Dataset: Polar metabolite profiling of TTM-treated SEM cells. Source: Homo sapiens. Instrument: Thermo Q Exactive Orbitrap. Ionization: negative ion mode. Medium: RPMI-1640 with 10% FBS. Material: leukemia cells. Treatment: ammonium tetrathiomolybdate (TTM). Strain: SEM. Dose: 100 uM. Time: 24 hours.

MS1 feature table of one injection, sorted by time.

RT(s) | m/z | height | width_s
572 | 327.035 | 4.7e5 | 67
572 | 223.024 | 4.4e5 | 44
572 | 254.030 | 4.4e5 | 73
572 | 279.072 | 4.1e5 | 29
572 | 372.074 | 3.7e5 | 12
572 | 315.071 | 3.6e5 | 13
572 | 388.088 | 3.6e5 | 65
572 | 394.070 | 3.5e5 | 40
572 | 208.025 | 3.1e5 | 24
572 | 368.062 | 3.1e5 | 20
572 | 416.083 | 3.0e5 | 17
572 | 418.099 | 2.8e5 | 9
572 | 377.053 | 2.8e5 | 16
573 | 104.035 | 3.4e6 | 25
573 | 74.025 | 2.7e6 | 17
573 | 272.041 | 7.3e5 | 53
573 | 329.112 | 3.7e5 | 8
573 | 278.088 | 3.5e5 | 42
573 | 108.042 | 3.4e5 | 17
573 | 408.114 | 3.3e5 | 30
573 | 222.033 | 2.7e5 | 8
573 | 208.046 | 2.4e5 | 12
575 | 131.035 | 1.6e6 | 18
575 | 278.068 | 7.4e5 | 13
575 | 137.024 | 6.2e5 | 55
575 | 358.077 | 4.7e5 | 39
575 | 423.114 | 4.2e5 | 29
575 | 449.093 | 4.1e5 | 29
575 | 172.025 | 3.6e5 | 9
575 | 306.064 | 3.3e5 | 23
575 | 308.061 | 2.8e5 | 9
575 | 123.045 | 2.8e5 | 47
575 | 467.103 | 2.7e5 | 25
576 | 393.067 | 2.1e6 | 45
576 | 273.025 | 2.0e6 | 18
576 | 192.051 | 1.1e6 | 43
576 | 202.035 | 1.1e6 | 14
576 | 351.073 | 8.9e5 | 14
576 | 405.067 | 7.4e5 | 57
576 | 389.072 | 6.2e5 | 52
576 | 401.072 | 5.7e5 | 31
576 | 387.057 | 5.4e5 | 50
576 | 313.056 | 4.9e5 | 37
576 | 203.056 | 4.2e5 | 60
576 | 252.014 | 3.6e5 | 46
576 | 220.082 | 3.5e5 | 21
576 | 276.052 | 3.5e5 | 7
576 | 186.040 | 3.3e5 | 16
576 | 152.011 | 3.1e5 | 29
576 | 431.083 | 2.7e5 | 10
577 | 244.059 | 2.5e6 | 39
577 | 234.061 | 2.4e6 | 40
577 | 262.056 | 2.2e6 | 15
577 | 377.072 | 2.1e6 | 29
577 | 367.088 | 1.3e6 | 27
577 | 130.051 | 1.1e6 | 13
577 | 351.057 | 9.7e5 | 24
577 | 267.014 | 9.6e5 | 21
577 | 391.088 | 8.9e5 | 25
577 | 341.051 | 4.9e5 | 28
577 | 376.088 | 3.8e5 | 89
577 | 340.067 | 3.4e5 | 57
577 | 303.081 | 2.9e5 | 9
578 | 182.058 | 3.1e6 | 39
578 | 96.969 | 2.5e6 | 47
578 | 115.040 | 1.1e6 | 140
578 | 243.050 | 7.5e5 | 58
578 | 311.040 | 4.9e5 | 33
578 | 397.099 | 4.8e5 | 51
578 | 168.043 | 4.0e5 | 30
578 | 295.056 | 3.5e5 | 29
578 | 191.056 | 3.2e5 | 52
578 | 156.030 | 2.5e5 | 8
579 | 159.030 | 2.3e6 | 12
579 | 331.030 | 3.6e5 | 39
579 | 317.111 | 2.9e5 | 8
580 | 271.056 | 9.1e5 | 15
580 | 122.985 | 3.4e5 | 24
580 | 163.073 | 2.9e5 | 10
581 | 403.051 | 1.1e6 | 16
581 | 686.123 | 8.0e5 | 15
581 | 238.035 | 4.2e5 | 16
581 | 361.041 | 3.1e5 | 14
581 | 108.004 | 2.3e5 | 9
581 | 209.056 | 2.2e5 | 8
583 | 132.030 | 1.6e6 | 13
583 | 257.030 | 9.7e5 | 67
583 | 525.036 | 7.2e5 | 15
583 | 508.052 | 6.2e5 | 12
583 | 326.109 | 5.4e5 | 25
583 | 122.024 | 5.3e5 | 118
583 | 237.003 | 4.4e5 | 15
583 | 334.059 | 3.8e5 | 10
583 | 393.048 | 3.3e5 | 7
583 | 418.099 | 2.3e5 | 8
584 | 137.040 | 2.0e6 | 12
584 | 194.038 | 4.0e5 | 23
585 | 503.084 | 3.4e5 | 9
585 | 272.053 | 3.2e5 | 8
586 | 232.046 | 1.4e6 | 12
586 | 465.068 | 1.3e6 | 9
586 | 251.024 | 1.2e6 | 14
586 | 332.062 | 1.2e6 | 39
586 | 364.057 | 9.6e5 | 12
586 | 362.041 | 6.6e5 | 9
586 | 422.003 | 3.9e5 | 8
586 | 332.030 | 3.7e5 | 8
586 | 493.063 | 3.6e5 | 12
586 | 426.954 | 2.4e5 | 50
587 | 363.035 | 2.3e6 | 14
587 | 425.002 | 2.0e6 | 9
587 | 390.036 | 1.4e6 | 7
587 | 333.027 | 1.4e6 | 10
587 | 230.030 | 1.2e6 | 22
587 | 461.073 | 1.2e6 | 7
587 | 266.059 | 1.2e6 | 15
587 | 362.053 | 9.4e5 | 9
587 | 398.053 | 9.2e5 | 10
587 | 447.058 | 8.9e5 | 10
587 | 176.056 | 7.5e5 | 55
587 | 294.993 | 7.2e5 | 9
587 | 477.068 | 4.3e5 | 12
587 | 217.016 | 4.3e5 | 7
587 | 415.071 | 3.8e5 | 28
587 | 717.066 | 3.7e5 | 15
587 | 189.004 | 3.5e5 | 28
587 | 435.059 | 3.5e5 | 12
587 | 361.057 | 3.5e5 | 7
587 | 197.056 | 3.4e5 | 6
587 | 412.033 | 3.2e5 | 13
587 | 523.073 | 3.2e5 | 7
587 | 354.046 | 3.0e5 | 36
587 | 179.035 | 2.4e5 | 16
587 | 118.004 | 2.4e5 | 18
587 | 235.065 | 2.2e5 | 18
587 | 397.057 | 2.2e5 | 7
588 | 213.001 | 8.6e5 | 15
588 | 72.993 | 6.6e5 | 18
588 | 126.019 | 5.5e5 | 43
588 | 291.083 | 4.5e5 | 69
588 | 421.098 | 3.4e5 | 10
588 | 675.070 | 3.3e5 | 6
588 | 116.983 | 2.5e5 | 13
589 | 405.028 | 2.1e6 | 13
589 | 118.998 | 1.0e6 | 15
589 | 374.086 | 8.7e5 | 15
589 | 566.113 | 8.2e5 | 12
589 | 383.046 | 6.2e5 | 12
589 | 144.030 | 5.8e5 | 23
589 | 146.024 | 2.9e5 | 12
589 | 333.066 | 2.5e5 | 7
591 | 273.072 | 3.5e5 | 12
591 | 276.987 | 3.2e5 | 18
591 | 421.002 | 2.9e5 | 6
591 | 123.008 | 2.7e5 | 29
591 | 248.041 | 2.6e5 | 8
592 | 75.011 | 4.9e5 | 13
592 | 257.981 | 4.1e5 | 15
593 | 426.021 | 2.9e6 | 17
593 | 319.030 | 1.5e6 | 18
593 | 363.072 | 1.1e6 | 15
593 | 97.029 | 7.0e5 | 13
593 | 469.083 | 4.9e5 | 15
593 | 487.099 | 4.8e5 | 12
593 | 78.959 | 3.7e5 | 39
593 | 378.065 | 3.4e5 | 18
593 | 201.981 | 3.1e5 | 68
593 | 427.010 | 2.9e5 | 8
593 | 588.094 | 2.6e5 | 12
593 | 382.107 | 2.3e5 | 8
593 | 235.170 | 2.2e5 | 15
594 | 185.009 | 2.2e6 | 15
594 | 86.025 | 2.3e5 | 10
595 | 160.025 | 9.5e5 | 10
595 | 279.052 | 8.0e5 | 6
595 | 88.040 | 6.1e5 | 13
595 | 116.035 | 4.7e5 | 52
596 | 119.035 | 1.7e6 | 15
596 | 204.051 | 1.3e6 | 27
596 | 285.025 | 1.3e6 | 43
596 | 181.014 | 1.1e6 | 44
596 | 111.045 | 7.1e5 | 13
596 | 209.009 | 3.9e5 | 40
596 | 183.012 | 3.6e5 | 43
596 | 136.040 | 3.2e5 | 43
596 | 325.067 | 2.9e5 | 10
596 | 481.039 | 2.7e5 | 14
596 | 341.108 | 2.6e5 | 13
596 | 378.076 | 2.4e5 | 7
598 | 256.046 | 1.3e6 | 23
598 | 375.074 | 1.2e6 | 16
598 | 308.079 | 6.5e5 | 20
598 | 440.112 | 5.4e5 | 50
598 | 323.028 | 4.0e5 | 14
598 | 164.049 | 3.7e5 | 9
598 | 458.039 | 2.7e5 | 13
598 | 399.057 | 2.6e5 | 21
599 | 302.533 | 6.1e5 | 10
599 | 469.119 | 5.3e5 | 21
599 | 124.040 | 3.2e5 | 92
599 | 141.055 | 2.2e5 | 18
599 | 464.104 | 2.0e5 | 7
600 | 357.046 | 1.6e6 | 23
600 | 214.035 | 8.5e5 | 85
600 | 218.066 | 7.6e5 | 16
600 | 442.120 | 6.7e5 | 17
600 | 347.122 | 6.3e5 | 16
600 | 186.953 | 2.8e5 | 17
600 | 169.087 | 2.4e5 | 27
601 | 222.061 | 3.0e6 | 18
601 | 329.051 | 1.7e6 | 22
601 | 414.067 | 1.6e6 | 40
601 | 337.105 | 1.3e6 | 17
601 | 353.072 | 9.5e5 | 42
601 | 228.015 | 6.9e5 | 15
601 | 338.089 | 5.8e5 | 21
601 | 248.077 | 5.0e5 | 30
601 | 337.041 | 4.9e5 | 40
601 | 336.109 | 4.5e5 | 16
601 | 368.062 | 3.5e5 | 24
601 | 447.077 | 3.3e5 | 28
601 | 202.072 | 3.0e5 | 29
601 | 613.141 | 2.7e5 | 7
601 | 467.103 | 2.7e5 | 12
601 | 385.041 | 2.3e5 | 17
602 | 365.072 | 1.3e6 | 30
602 | 303.035 | 1.1e6 | 62
602 | 286.056 | 7.9e5 | 23
602 | 186.038 | 7.6e5 | 20
602 | 444.078 | 5.2e5 | 22
602 | 437.093 | 4.8e5 | 21
602 | 441.088 | 3.2e5 | 10
602 | 374.073 | 3.1e5 | 36
602 | 322.044 | 2.8e5 | 7
602 | 370.078 | 2.8e5 | 16
602 | 163.016 | 2.7e5 | 10
602 | 434.094 | 2.3e5 | 18
602 | 180.030 | 2.2e5 | 27
602 | 416.083 | 2.1e5 | 18
602 | 383.083 | 2.0e5 | 12
603 | 287.040 | 1.9e6 | 30
603 | 359.062 | 9.9e5 | 21
603 | 276.072 | 9.4e5 | 67
603 | 351.102 | 6.0e5 | 15
603 | 346.078 | 5.9e5 | 27
603 | 428.064 | 4.9e5 | 10
603 | 406.099 | 3.3e5 | 44
603 | 347.041 | 2.7e5 | 22
603 | 393.103 | 2.3e5 | 6
603 | 446.094 | 2.2e5 | 13
603 | 411.077 | 1.9e5 | 12
604 | 321.064 | 1.5e6 | 17
604 | 423.078 | 1.5e6 | 20
604 | 220.046 | 8.4e5 | 22
604 | 292.038 | 6.0e5 | 14
604 | 237.061 | 5.2e5 | 18
604 | 225.040 | 5.0e5 | 24
604 | 284.041 | 4.8e5 | 31
604 | 265.075 | 4.2e5 | 25
604 | 335.078 | 3.8e5 | 16
604 | 329.120 | 3.1e5 | 9
604 | 421.098 | 2.5e5 | 13
604 | 154.051 | 2.3e5 | 10
606 | 290.051 | 1.9e6 | 16
606 | 336.074 | 1.5e6 | 10
606 | 303.072 | 9.4e5 | 22
606 | 73.029 | 7.4e5 | 15
606 | 185.045 | 6.4e5 | 61
606 | 268.030 | 5.8e5 | 18
606 | 168.990 | 5.4e5 | 8
606 | 98.025 | 5.4e5 | 45
606 | 435.095 | 5.2e5 | 10
606 | 386.072 | 5.2e5 | 21
606 | 435.077 | 5.0e5 | 53
606 | 453.088 | 4.7e5 | 22
606 | 348.056 | 4.3e5 | 23
606 | 362.041 | 4.0e5 | 9
606 | 279.072 | 3.7e5 | 20
606 | 100.985 | 3.6e5 | 122
606 | 431.082 | 3.2e5 | 28
606 | 392.083 | 2.9e5 | 36
606 | 438.125 | 2.8e5 | 25
606 | 238.035 | 2.2e5 | 12
606 | 422.094 | 2.2e5 | 8
607 | 316.067 | 1.3e6 | 16
607 | 294.082 | 4.4e5 | 30
607 | 408.114 | 3.5e5 | 21
607 | 390.104 | 3.5e5 | 18
607 | 362.072 | 3.1e5 | 65
607 | 103.040 | 3.0e5 | 36
607 | 86.025 | 2.9e5 | 9
607 | 210.040 | 2.7e5 | 17
607 | 312.072 | 2.2e5 | 22
608 | 228.051 | 3.4e6 | 15
608 | 280.067 | 2.6e6 | 13
608 | 250.056 | 2.5e6 | 23
608 | 252.072 | 2.0e6 | 18
608 | 269.030 | 7.8e5 | 25
608 | 337.058 | 6.9e5 | 13
608 | 253.035 | 3.5e5 | 29
608 | 398.072 | 3.0e5 | 14
608 | 240.014 | 2.7e5 | 32
608 | 404.083 | 2.6e5 | 49
608 | 310.056 | 2.6e5 | 13
608 | 394.099 | 2.5e5 | 16
608 | 433.062 | 2.4e5 | 13
608 | 266.088 | 2.0e5 | 7
609 | 307.030 | 5.0e5 | 24
609 | 268.046 | 2.7e5 | 25
609 | 252.014 | 2.7e5 | 24
610 | 291.072 | 1.5e6 | 12
610 | 193.014 | 1.2e6 | 10
610 | 113.024 | 9.4e5 | 95
610 | 213.004 | 4.3e5 | 16
610 | 425.094 | 4.1e5 | 29
610 | 218.038 | 4.0e5 | 16
610 | 333.082 | 3.0e5 | 25
610 | 296.041 | 2.8e5 | 7
610 | 465.088 | 2.3e5 | 8
610 | 118.004 | 2.2e5 | 31
611 | 363.056 | 2.1e6 | 17
611 | 189.040 | 1.8e6 | 16
611 | 460.899 | 9.1e5 | 43
611 | 111.008 | 8.4e5 | 14
611 | 230.066 | 5.2e5 | 29
611 | 291.053 | 4.6e5 | 15
611 | 351.073 | 4.3e5 | 20
611 | 297.025 | 3.8e5 | 73
611 | 373.077 | 3.2e5 | 25
611 | 163.113 | 2.9e5 | 403
611 | 176.028 | 2.2e5 | 7
611 | 445.062 | 2.0e5 | 15
613 | 384.057 | 2.8e6 | 19
613 | 380.064 | 1.6e6 | 13
613 | 341.072 | 1.5e6 | 28
613 | 379.069 | 5.3e5 | 9
613 | 407.027 | 4.2e5 | 8
613 | 350.089 | 4.2e5 | 20
613 | 169.087 | 2.4e5 | 37
613 | 224.020 | 2.2e5 | 15
614 | 193.007 | 2.2e5 | 16
615 | 247.030 | 3.2e5 | 14
615 | 141.055 | 2.0e5 | 16
616 | 101.024 | 2.0e6 | 16
616 | 381.048 | 1.0e6 | 21
616 | 385.060 | 7.4e5 | 19
616 | 243.014 | 6.2e5 | 25
616 | 123.902 | 4.1e5 | 43
616 | 135.945 | 3.1e5 | 65
616 | 215.067 | 3.0e5 | 9
616 | 207.023 | 2.6e5 | 15
616 | 423.059 | 2.2e5 | 7
616 | 322.980 | 2.1e5 | 17
616 | 324.093 | 1.9e5 | 16
617 | 339.056 | 7.3e5 | 29
617 | 163.017 | 6.3e5 | 12
617 | 207.003 | 5.3e5 | 5
617 | 456.992 | 4.8e5 | 13
617 | 326.925 | 4.7e5 | 34
617 | 277.019 | 3.1e5 | 12
617 | 377.012 | 2.5e5 | 13
617 | 98.967 | 1.9e5 | 21
618 | 282.082 | 1.1e6 | 15
618 | 118.998 | 9.3e5 | 17
618 | 393.048 | 3.8e5 | 10
618 | 154.942 | 3.1e5 | 24
618 | 509.058 | 2.3e5 | 31
618 | 388.965 | 2.2e5 | 13
618 | 401.057 | 2.1e5 | 7
618 | 151.040 | 2.0e5 | 15
620 | 437.018 | 2.8e6 | 13
620 | 228.996 | 1.4e6 | 19
620 | 459.000 | 7.0e5 | 13
620 | 598.102 | 5.6e5 | 12
620 | 163.032 | 5.1e5 | 15
620 | 248.972 | 2.0e5 | 14
620 | 234.033 | 1.9e5 | 32
621 | 118.051 | 6.3e5 | 16
621 | 438.982 | 5.5e5 | 12
621 | 163.019 | 5.3e5 | 22
621 | 534.968 | 3.2e5 | 10
621 | 189.021 | 3.2e5 | 13
621 | 497.058 | 3.2e5 | 16
621 | 501.072 | 3.0e5 | 15
621 | 266.998 | 2.9e5 | 19
621 | 204.999 | 2.7e5 | 14
621 | 244.970 | 2.1e5 | 12
622 | 312.093 | 8.6e5 | 23
622 | 310.988 | 5.0e5 | 16
622 | 452.993 | 4.4e5 | 10
622 | 499.056 | 3.5e5 | 14
622 | 306.939 | 3.2e5 | 17
622 | 453.993 | 2.4e5 | 8
623 | 418.099 | 2.2e5 | 19
623 | 483.061 | 1.9e5 | 7
623 | 154.981 | 1.8e5 | 12
624 | 245.971 | 1.8e6 | 19
624 | 419.046 | 9.7e5 | 15
624 | 229.011 | 2.0e5 | 12
624 | 443.064 | 1.9e5 | 8
